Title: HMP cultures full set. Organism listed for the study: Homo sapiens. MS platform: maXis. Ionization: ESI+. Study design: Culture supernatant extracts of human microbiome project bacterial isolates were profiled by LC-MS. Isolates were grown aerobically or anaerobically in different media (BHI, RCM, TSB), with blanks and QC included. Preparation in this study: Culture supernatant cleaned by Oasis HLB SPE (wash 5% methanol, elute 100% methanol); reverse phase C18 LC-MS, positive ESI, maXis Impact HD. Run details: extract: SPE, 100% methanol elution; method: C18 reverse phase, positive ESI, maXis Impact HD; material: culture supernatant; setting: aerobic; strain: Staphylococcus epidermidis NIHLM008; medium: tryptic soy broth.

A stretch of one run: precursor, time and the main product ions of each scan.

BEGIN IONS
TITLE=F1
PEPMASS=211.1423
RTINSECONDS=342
211.140 100
86.088 29
125.980 8
98.052 3
113.970 3
149.010 3
186.105 3
122.999 3
143.111 2
END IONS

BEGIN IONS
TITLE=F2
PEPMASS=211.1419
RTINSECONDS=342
211.142 100
86.088 21
183.149 11
114.087 7
127.083 6
167.115 6
203.004 5
98.054 5
172.945 5
154.062 4
192.099 4
165.135 4
206.793 3
138.122 3
END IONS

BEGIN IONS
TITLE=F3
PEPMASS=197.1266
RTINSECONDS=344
197.124 100
120.075 31
169.131 12
182.944 7
84.072 6
139.047 6
98.050 5
172.968 5
124.077 4
147.113 4
154.072 4
174.967 4
124.107 4
125.067 4
172.993 4
END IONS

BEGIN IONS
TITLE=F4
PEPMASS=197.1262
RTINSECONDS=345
197.127 100
120.078 19
169.132 9
98.060 9
126.020 7
154.066 7
180.101 7
100.074 7
84.076 6
175.000 6
172.981 6
84.933 6
115.950 6
153.010 5
190.980 5
125.114 5
144.972 5
120.039 4
END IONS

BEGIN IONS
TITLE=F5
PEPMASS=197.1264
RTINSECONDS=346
197.126 100
120.077 33
124.106 18
169.129 14
98.055 10
141.134 7
110.969 6
84.073 5
172.977 4
168.096 4
130.985 3
END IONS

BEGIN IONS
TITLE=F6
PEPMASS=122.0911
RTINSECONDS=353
105.063 100
79.044 14
105.026 6
106.069 6
END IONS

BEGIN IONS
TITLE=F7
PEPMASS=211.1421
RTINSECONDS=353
211.143 100
86.089 20
99.054 9
85.009 6
112.019 6
97.093 6
154.069 6
183.149 5
184.143 4
END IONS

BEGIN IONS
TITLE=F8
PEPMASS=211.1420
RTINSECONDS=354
211.145 100
154.071 19
114.083 13
194.104 11
185.158 10
86.078 10
183.148 8
112.021 8
149.008 8
153.886 8
203.003 7
125.063 5
138.117 5
140.128 5
108.074 5
END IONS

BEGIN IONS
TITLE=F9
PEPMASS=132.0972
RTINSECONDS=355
86.089 100
118.018 16
132.094 15
113.961 13
103.048 12
88.031 11
97.002 11
86.068 10
104.051 10
108.907 6
END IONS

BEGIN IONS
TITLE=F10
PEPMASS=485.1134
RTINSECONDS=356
485.117 100
209.031 4
99.111 4
151.120 4
402.306 4
113.091 3
267.043 3
307.066 3
170.852 3
251.151 3
209.006 3
351.132 3
461.168 3
387.214 3
177.010 2
304.858 2
306.994 2
352.869 2
188.024 2
255.974 2
197.052 2
212.919 2
END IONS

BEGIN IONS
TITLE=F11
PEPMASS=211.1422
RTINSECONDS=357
211.141 100
87.095 14
98.056 13
153.057 12
154.074 12
114.084 11
154.899 11
183.150 10
169.942 10
86.090 7
126.965 6
128.079 6
184.153 5
END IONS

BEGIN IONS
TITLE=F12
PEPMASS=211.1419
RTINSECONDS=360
211.143 100
86.089 19
155.149 8
183.148 8
114.075 6
81.030 5
138.122 5
123.070 5
166.119 4
END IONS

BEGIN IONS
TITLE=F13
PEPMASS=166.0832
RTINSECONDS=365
120.075 100
166.085 31
103.046 14
121.080 12
84.953 10
149.058 7
118.059 5
153.050 5
79.046 4
131.042 4
93.060 4
143.992 3
162.006 3
155.974 3
139.120 2
END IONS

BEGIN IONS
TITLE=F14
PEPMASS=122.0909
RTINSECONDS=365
105.063 100
122.091 13
79.044 7
98.999 6
103.051 5
106.063 5
82.937 4
120.073 3
END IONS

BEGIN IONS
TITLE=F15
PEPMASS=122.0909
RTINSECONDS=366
105.064 100
122.091 19
79.047 7
97.020 6
88.015 4
104.063 4
106.066 4
103.047 4
END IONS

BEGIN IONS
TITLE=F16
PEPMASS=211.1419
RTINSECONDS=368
211.143 100
86.086 17
175.150 10
98.052 9
150.061 8
178.036 8
115.098 8
123.037 6
114.089 5
154.063 4
END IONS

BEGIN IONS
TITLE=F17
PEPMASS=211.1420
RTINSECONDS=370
211.143 100
86.086 10
154.063 9
183.144 8
84.070 8
162.007 7
127.080 5
98.053 5
88.940 4
114.086 3
END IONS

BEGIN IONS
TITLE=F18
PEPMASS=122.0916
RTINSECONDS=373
105.064 100
122.091 33
79.048 13
106.061 5
END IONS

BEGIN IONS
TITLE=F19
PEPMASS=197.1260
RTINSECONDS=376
197.128 100
120.078 17
141.133 10
98.059 8
155.075 8
173.975 7
154.068 6
121.096 6
79.043 6
178.078 6
190.925 6
169.135 5
142.120 5
192.972 5
154.116 5
170.137 5
84.074 4
123.083 4
86.090 4
121.073 4
172.980 4
145.974 4
END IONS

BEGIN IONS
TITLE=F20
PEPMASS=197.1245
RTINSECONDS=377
197.125 100
120.073 16
163.019 7
99.067 6
137.046 6
108.953 6
124.106 5
193.127 5
154.962 3
END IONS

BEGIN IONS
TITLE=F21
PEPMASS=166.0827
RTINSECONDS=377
120.075 100
166.080 14
121.076 11
103.045 8
143.993 7
117.955 5
124.099 5
120.044 4
107.044 4
131.044 4
124.084 3
132.012 3
139.116 3
84.948 2
END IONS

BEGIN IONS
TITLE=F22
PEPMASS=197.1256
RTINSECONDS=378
197.126 100
120.076 10
98.051 6
174.966 6
154.928 5
138.130 5
154.062 4
80.047 4
141.131 4
124.106 4
103.050 3
115.951 3
144.969 3
END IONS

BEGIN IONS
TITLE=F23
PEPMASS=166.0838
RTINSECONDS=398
120.075 100
166.082 34
149.055 14
122.060 8
139.116 7
103.044 6
143.990 6
147.088 6
107.043 6
84.952 6
131.044 5
121.078 5
END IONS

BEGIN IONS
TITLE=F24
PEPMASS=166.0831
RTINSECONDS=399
120.074 100
166.084 27
121.082 12
131.048 7
143.992 6
148.959 5
104.051 4
140.029 4
107.046 4
151.935 4
END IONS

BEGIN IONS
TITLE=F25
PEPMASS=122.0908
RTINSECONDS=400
105.063 100
122.090 15
79.051 8
108.022 7
106.070 4
END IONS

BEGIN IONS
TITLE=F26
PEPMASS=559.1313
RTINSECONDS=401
559.132 100
223.064 5
373.104 5
227.035 4
269.985 3
162.908 3
459.895 3
223.032 2
352.806 2
387.266 2
551.428 2
226.044 2
299.068 2
356.083 2
225.040 2
300.061 2
430.704 2
224.997 2
225.066 2
283.055 2
286.019 2
361.725 2
END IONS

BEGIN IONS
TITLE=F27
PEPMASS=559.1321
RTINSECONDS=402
559.133 100
226.047 5
223.061 4
373.112 3
225.056 3
225.034 2
357.073 2
372.091 2
301.056 2
169.029 2
224.065 2
80.942 2
286.009 2
408.783 2
203.098 1
358.067 1
375.098 1
484.017 1
299.053 1
355.176 1
264.147 1
267.992 1
END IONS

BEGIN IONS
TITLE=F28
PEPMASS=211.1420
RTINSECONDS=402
211.143 100
183.142 18
98.050 9
195.081 9
155.072 9
137.072 8
166.120 5
97.087 5
165.031 5
97.979 4
END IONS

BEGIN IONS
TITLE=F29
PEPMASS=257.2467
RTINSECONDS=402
257.250 100
95.080 23
233.909 17
177.163 14
215.883 13
237.874 12
97.093 12
125.093 12
107.081 11
83.080 10
201.112 10
229.096 10
89.054 9
135.109 9
219.101 9
109.094 9
93.061 8
121.093 7
111.073 6
251.900 5
END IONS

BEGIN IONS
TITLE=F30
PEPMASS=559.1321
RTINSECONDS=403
559.131 100
224.061 6
523.099 4
227.102 4
546.641 4
220.899 3
251.990 3
225.044 3
302.221 3
477.127 3
137.067 3
230.986 3
193.868 3
268.952 3
552.357 2
176.062 2
197.008 2
216.928 2
269.805 2
360.965 2
226.034 2
281.011 2
END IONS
